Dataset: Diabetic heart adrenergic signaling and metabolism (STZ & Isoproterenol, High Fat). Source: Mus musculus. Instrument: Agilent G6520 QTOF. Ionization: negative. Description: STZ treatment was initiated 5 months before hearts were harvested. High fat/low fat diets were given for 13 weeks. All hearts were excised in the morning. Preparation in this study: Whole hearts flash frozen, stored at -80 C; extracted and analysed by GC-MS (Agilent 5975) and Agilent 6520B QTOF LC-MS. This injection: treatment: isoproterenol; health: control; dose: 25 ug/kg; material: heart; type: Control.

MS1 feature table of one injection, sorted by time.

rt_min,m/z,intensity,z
2.34,938.963,1.5e3,-
2.34,711.545,1.4e3,-
2.34,604.513,1.3e3,-
2.34,613.882,1.2e3,-
2.34,383.054,9.2e2,-
2.34,889.937,7.8e2,-
2.36,635.188,3.0e3,1
2.36,646.572,2.0e3,-
2.36,278.163,1.9e3,-
2.36,369.227,1.8e3,-
2.36,521.093,1.5e3,-
2.36,523.260,1.3e3,-
2.36,501.083,1.1e3,-
2.37,519.093,3.0e3,-
2.37,315.083,2.2e3,-
2.37,129.017,2.1e3,-
2.37,789.520,2.0e3,-
2.37,205.027,2.0e3,-
2.37,514.285,2.0e3,-
2.37,698.490,1.5e3,-
2.37,766.512,7.7e2,-
2.39,331.254,3.2e3,-
2.39,271.090,3.0e3,-
2.39,285.086,3.0e3,-
2.39,305.235,2.9e3,-
2.39,277.108,2.3e3,-
2.39,277.204,2.3e3,-
2.39,727.526,2.0e3,-
2.39,1169.605,2.0e3,-
2.39,307.248,1.9e3,-
2.39,293.126,1.5e3,-
2.39,579.534,1.3e3,-
2.39,1171.614,1.2e3,-
2.39,413.273,1.1e3,-
2.39,606.559,9.7e2,-
2.39,476.294,9.4e2,-
2.39,375.312,9.1e2,-
2.39,359.105,8.4e2,-
2.41,513.209,3.8e3,-
2.41,1121.632,3.5e3,1
2.41,223.160,3.2e3,-
2.41,1125.632,2.8e3,1
2.41,303.219,2.5e3,-
2.41,500.339,2.0e3,-
2.41,574.301,1.6e3,1
2.41,289.049,1.6e3,-
2.41,1149.670,1.5e3,-
2.41,472.308,1.1e3,-
2.41,1076.630,1.1e3,-
2.41,242.073,1.1e3,-
2.41,1014.555,1.1e3,-
2.41,545.296,9.5e2,-
2.42,976.542,3.8e3,1
2.42,271.215,3.5e3,1
2.42,518.302,3.0e3,-
2.42,538.329,2.9e3,1
2.42,461.250,2.9e3,-
2.42,550.295,2.9e3,1
2.42,544.299,2.7e3,-
2.42,990.552,2.6e3,1
2.42,1004.570,2.2e3,1
2.42,124.994,2.2e3,-
2.42,492.288,2.1e3,-
2.42,202.098,1.8e3,-
2.42,576.306,1.8e3,-
2.42,942.555,1.8e3,-
2.42,498.320,1.8e3,-
2.42,1018.581,1.6e3,-
2.42,952.534,1.5e3,-
2.42,511.197,1.4e3,-
2.42,954.552,1.3e3,-
2.42,944.567,1.2e3,-
2.42,478.284,1.2e3,-
2.42,145.007,1.1e3,-
2.42,1103.667,1.1e3,-
2.44,928.538,3.0e3,1
2.44,479.283,2.8e3,-
2.44,918.554,2.7e3,1
2.44,570.325,2.7e3,-
2.44,930.553,2.6e3,1
2.44,460.239,2.5e3,-
2.44,267.186,2.5e3,-
2.44,495.213,2.1e3,-
2.44,608.365,2.1e3,1
2.44,958.581,2.0e3,1
2.44,423.235,1.9e3,1
2.44,614.296,1.7e3,-
2.44,1105.700,1.5e3,1
2.44,470.291,1.3e3,-
2.44,636.327,1.3e3,-
2.44,474.317,1.3e3,-
2.44,970.581,1.2e3,1
2.44,957.571,1.2e3,-
2.44,125.025,1.2e3,-
2.44,187.079,9.6e2,-
2.44,817.574,8.4e2,-
2.46,946.584,3.8e3,1
2.46,296.070,3.7e3,-
2.46,596.369,3.7e3,1
2.46,356.089,3.7e3,-
2.46,180.010,3.5e3,-
2.46,618.319,3.5e3,1
2.46,243.185,3.3e3,-
2.46,241.072,3.0e3,-
2.46,960.597,3.0e3,1
2.46,1081.660,2.7e3,1
2.46,496.265,2.6e3,-
2.46,442.264,1.8e3,-
2.46,572.325,1.8e3,-
2.46,444.279,1.5e3,-
2.46,336.313,1.3e3,-
2.46,974.615,1.3e3,1
2.46,546.292,1.3e3,-
2.46,419.241,1.3e3,-
2.46,485.247,1.2e3,-
2.46,455.201,1.1e3,-
2.46,466.290,1.1e3,-
2.46,129.021,9.5e2,-
2.46,762.500,8.1e2,-
2.47,431.203,3.5e3,1
2.47,332.045,3.3e3,1
2.47,610.381,2.7e3,-
2.47,493.191,2.1e3,-
2.47,616.285,1.7e3,-
2.47,451.263,1.4e3,-
2.47,574.312,1.1e3,-
2.47,248.963,1.0e3,-
2.49,467.177,2.6e3,-
2.49,588.240,1.9e3,-
2.49,509.222,1.5e3,-
2.49,521.222,1.1e3,-
2.49,143.100,9.6e2,-
2.49,588.338,9.2e2,-
2.49,473.245,9.0e2,-
2.51,215.154,3.3e3,-
2.51,794.922,9.0e2,-
2.51,536.352,8.2e2,-
2.51,844.919,8.1e2,-
2.51,278.052,7.9e2,-
2.52,154.939,1.6e3,-
2.52,612.367,1.3e3,-
2.52,894.914,9.3e2,-
2.54,263.033,1.6e3,-
2.54,530.955,8.2e2,-
2.56,289.129,1.1e3,-
2.56,115.069,8.6e2,-
2.57,172.949,2.2e3,-
2.57,698.493,1.1e3,-
2.57,864.450,8.9e2,-
2.59,187.123,2.3e3,-
2.61,519.098,9.9e2,-
2.62,116.955,1.3e3,-
2.64,265.029,8.2e2,-
2.64,380.962,8.1e2,-
2.66,850.473,2.1e3,1
2.71,324.035,1.5e3,-
2.72,112.045,3.2e3,-
2.74,258.910,1.2e3,-
2.74,283.098,1.2e3,-
2.74,200.047,1.1e3,-
2.74,159.093,9.7e2,-
2.74,746.486,9.2e2,-
2.74,305.050,9.0e2,-
2.74,245.062,8.7e2,-
2.74,874.500,8.2e2,-
2.76,477.311,8.8e2,-
2.76,852.479,7.8e2,-
2.77,208.062,1.1e3,-
2.77,301.007,1.0e3,-
2.77,168.977,8.2e2,-
2.79,285.088,1.7e3,-
2.79,110.019,1.6e3,-
2.79,248.961,1.3e3,-
2.79,794.536,1.1e3,-
2.79,92.922,7.8e2,-
2.79,94.919,7.7e2,-
2.81,135.041,2.1e3,-
2.81,289.047,1.5e3,-
2.81,391.271,1.2e3,-
2.81,465.118,1.1e3,-
2.81,288.058,9.1e2,-
2.82,303.055,2.1e3,-
2.82,107.031,1.1e3,-
2.82,301.011,9.7e2,-
2.82,818.577,9.1e2,-
2.82,872.521,7.8e2,-
2.84,282.027,1.1e3,-
2.86,327.099,1.3e3,-
2.86,247.033,9.9e2,-
2.86,267.082,9.8e2,-
2.87,640.174,1.7e3,1
2.87,329.235,1.5e3,-
2.87,407.141,1.0e3,-
2.87,592.342,1.0e3,-
2.87,143.038,8.0e2,-
2.89,600.203,2.0e3,1
2.91,528.288,2.1e3,1
2.91,559.217,8.1e2,-
2.92,546.240,2.9e3,1
2.92,598.191,2.7e3,-
2.92,560.220,2.0e3,-
2.92,1071.510,1.9e3,1
2.92,309.207,1.1e3,-
2.92,968.462,1.1e3,-
2.92,642.172,9.6e2,-
2.92,309.137,8.0e2,-
2.94,351.206,1.6e3,-
2.94,522.244,1.5e3,1
2.94,578.230,1.4e3,-
2.94,250.134,1.0e3,-
2.94,606.257,1.0e3,-
2.96,479.165,3.5e3,1
2.96,558.219,2.2e3,-
2.96,303.219,2.0e3,-
2.96,886.528,1.5e3,-
2.96,1025.530,1.4e3,1
2.96,271.091,1.3e3,-
2.96,141.009,1.3e3,-
2.96,222.088,9.6e2,-
2.96,335.211,7.7e2,-
2.97,303.222,2.0e3,-
2.97,395.236,1.4e3,-
2.97,300.185,9.4e2,-
2.99,460.266,3.2e3,1
2.99,337.192,2.9e3,1
2.99,321.196,2.0e3,-
2.99,498.243,1.9e3,1
2.99,282.239,1.4e3,-
2.99,520.238,1.0e3,-
2.99,504.290,1.0e3,-
2.99,863.495,1.0e3,-
2.99,218.976,9.4e2,-
2.99,889.514,8.8e2,-
2.99,140.009,8.1e2,-
2.99,288.060,8.1e2,-
2.99,1001.536,8.0e2,1
3.01,253.081,2.7e3,-
3.01,381.221,2.3e3,1
3.01,241.062,1.9e3,-
3.01,494.224,1.2e3,-
3.01,120.029,9.5e2,-
3.01,1005.559,9.0e2,-
3.01,298.171,8.1e2,-
3.02,307.181,3.2e3,1
3.02,196.028,2.1e3,-
3.02,367.212,2.0e3,-
3.02,168.980,1.8e3,-
3.02,887.530,1.1e3,-
3.02,475.251,8.1e2,-
3.04,536.231,2.8e3,1
3.04,465.118,1.5e3,1
3.04,888.510,1.2e3,-
3.04,658.551,9.7e2,-
3.05,839.463,2.3e3,1
3.05,534.217,1.9e3,1
3.05,323.176,1.5e3,-
3.05,539.250,1.4e3,-
3.05,506.304,1.4e3,-
3.05,864.479,1.2e3,-
3.05,377.224,9.8e2,-
3.05,411.227,9.1e2,-
3.05,578.531,8.6e2,-
3.05,359.103,8.0e2,-
3.07,474.246,2.1e3,-
3.07,450.260,1.9e3,-
3.07,435.191,1.2e3,-
3.09,510.219,3.4e3,1
3.09,163.053,3.0e3,-
3.09,60.990,1.3e3,-
3.10,353.189,3.8e3,1
3.10,540.249,2.1e3,1
3.10,397.212,1.6e3,1
3.10,554.224,9.2e2,-
3.10,504.284,7.8e2,-
3.12,815.462,3.3e3,-
3.12,285.096,3.2e3,1
3.12,936.544,1.3e3,-
3.12,441.237,1.3e3,-
3.12,592.343,8.5e2,-
3.14,289.127,2.1e3,-
3.14,318.969,1.7e3,-
3.14,143.036,9.6e2,-
3.14,938.528,7.9e2,-
3.14,851.468,7.9e2,-
3.15,349.191,2.8e3,1
3.15,168.057,2.6e3,-
3.15,816.495,1.8e3,-
3.15,494.304,1.4e3,-
3.15,309.260,1.0e3,-
3.17,267.130,1.7e3,-
3.17,789.503,9.1e2,-
3.17,937.548,8.5e2,-
3.19,263.105,2.5e3,-
3.19,724.503,8.6e2,-
3.20,863.511,1.1e3,-
3.20,640.519,1.0e3,-
3.22,912.507,1.3e3,-
3.22,1186.114,8.4e2,-
3.24,268.972,3.3e3,-
3.24,213.114,2.8e3,-
3.24,285.087,2.2e3,-
3.24,288.152,9.6e2,-
3.24,227.191,7.9e2,-
3.25,588.408,2.2e3,1
3.25,383.127,1.4e3,-
3.25,240.058,8.5e2,-
3.25,685.571,8.1e2,-
3.25,444.120,7.9e2,-
3.27,328.171,1.1e3,-
3.27,646.588,1.0e3,-
3.27,636.189,8.2e2,-
3.29,445.351,1.5e3,-
3.29,620.576,1.1e3,-
3.29,146.020,9.2e2,-
3.29,251.120,9.0e2,-
3.30,843.488,2.9e3,1
3.30,446.318,1.9e3,1
3.30,614.495,1.1e3,-
3.30,815.480,9.3e2,-
3.30,184.008,8.7e2,-
3.32,183.003,3.6e3,-
3.32,418.281,1.1e3,1
3.34,165.068,2.8e3,-
3.34,369.110,2.2e3,-
3.34,309.135,1.7e3,-
3.34,407.142,1.2e3,-
3.34,592.341,1.0e3,-
3.34,851.477,8.4e2,-
3.35,434.220,1.9e3,1
3.35,371.109,9.0e2,-
3.37,590.425,3.5e3,1
3.39,912.531,1.4e3,1
3.39,407.147,9.8e2,-
3.39,247.032,8.5e2,-
3.40,391.261,3.3e3,-
3.40,560.416,3.1e3,1
3.40,841.494,1.3e3,-
3.40,813.488,1.1e3,-
3.40,237.106,9.6e2,-
3.40,683.572,9.2e2,-
3.42,869.500,1.9e3,-
3.42,870.515,1.1e3,-
3.42,762.494,9.8e2,-
3.42,592.337,9.4e2,-
3.44,275.155,2.0e3,-
3.44,154.940,1.1e3,-
3.44,915.522,9.2e2,-
3.44,937.973,7.7e2,-
3.45,836.514,1.3e3,1
3.45,392.257,1.1e3,-
3.45,637.187,9.1e2,1
3.47,243.056,3.1e3,-
3.47,812.485,1.9e3,-
3.47,841.505,1.5e3,-
3.47,474.345,1.0e3,-
3.47,227.188,8.0e2,-
3.49,616.441,2.7e3,-
3.49,242.067,2.0e3,-
3.49,283.019,1.5e3,-
3.49,914.520,1.1e3,-
3.49,373.168,9.6e2,-
3.49,323.157,8.5e2,-
3.49,822.520,8.4e2,-
3.49,744.475,8.3e2,-
3.49,269.044,7.9e2,-
3.50,409.294,2.3e3,1
3.50,176.036,1.2e3,-
3.50,872.516,1.0e3,-
3.50,845.501,8.9e2,-
3.50,157.113,8.4e2,-
3.52,223.090,2.5e3,-
3.52,839.507,2.3e3,-
3.52,219.033,8.7e2,-
3.52,685.573,7.7e2,-
3.54,617.445,1.1e3,-
3.54,318.992,9.7e2,-
3.55,212.077,8.2e2,-
3.57,114.024,2.8e3,-
3.57,817.606,1.6e3,-
3.57,315.123,1.1e3,-
3.57,309.205,9.2e2,-
3.57,851.489,8.7e2,-
3.59,383.282,1.3e3,-
3.60,839.502,2.6e3,-
3.60,341.148,2.3e3,1
3.60,151.053,2.2e3,-
3.62,243.052,1.8e3,-
3.62,258.063,1.5e3,-
3.62,465.128,1.1e3,-
3.62,600.217,1.1e3,-
3.64,343.248,2.3e3,1
3.65,222.087,1.9e3,-
3.65,385.294,8.4e2,-
3.67,795.496,2.9e3,1
3.67,822.508,1.1e3,-
3.67,359.101,1.0e3,-
3.68,135.110,1.3e3,-
3.68,818.494,1.0e3,-
3.68,349.200,8.9e2,-
3.68,987.566,7.9e2,-
